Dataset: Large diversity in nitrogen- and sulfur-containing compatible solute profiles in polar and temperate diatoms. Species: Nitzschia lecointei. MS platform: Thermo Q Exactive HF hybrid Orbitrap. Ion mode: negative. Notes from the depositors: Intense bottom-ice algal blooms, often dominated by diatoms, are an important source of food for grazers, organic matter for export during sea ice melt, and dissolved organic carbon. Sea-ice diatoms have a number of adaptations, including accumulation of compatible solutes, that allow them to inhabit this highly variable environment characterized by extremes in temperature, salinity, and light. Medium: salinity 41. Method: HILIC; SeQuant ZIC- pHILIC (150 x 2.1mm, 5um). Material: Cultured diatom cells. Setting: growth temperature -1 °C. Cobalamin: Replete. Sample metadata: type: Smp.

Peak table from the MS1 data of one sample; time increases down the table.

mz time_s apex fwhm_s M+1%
183.102 539 5.9e4 18 -
256.094 540 1.3e5 18 -
155.143 540 7.6e4 10 -
137.994 541 5.0e4 6 -
214.945 542 1.9e5 62 -
250.922 542 1.0e5 57 -
108.901 542 7.8e4 69 -
124.121 542 6.1e4 16 -
132.056 543 6.6e5 4 -
130.040 543 4.5e5 4 -
131.035 543 3.9e5 4 -
120.056 543 3.4e5 8 -
171.067 543 3.1e5 4 -
107.043 543 2.6e5 8 -
133.051 543 2.6e5 8 -
159.067 543 2.2e5 5 -
90.009 543 1.9e5 5 -
186.078 543 1.8e5 9 -
138.066 543 5.1e4 6 -
115.039 543 4.0e4 12 -
838.006 544 6.5e4 22 -
215.074 544 5.4e4 20 -
61.004 544 5.4e4 14 -
129.091 544 3.8e4 11 -
116.071 545 9.1e4 26 -
138.019 545 5.8e4 24 -
73.028 546 4.5e4 7 -
92.049 546 4.1e4 18 -
96.921 547 1.6e5 96 -
564.276 547 9.2e4 14 -
138.986 548 7.1e4 13 -
144.969 549 1.1e5 37 -
250.049 549 3.9e4 8 -
227.093 550 5.2e4 19 -
356.983 550 4.5e4 20 -
74.024 550 3.5e4 8 -
197.973 551 1.3e5 40 -
213.949 551 4.7e4 8 -
90.009 553 1.2e5 6 -
60.979 553 5.8e4 14 -
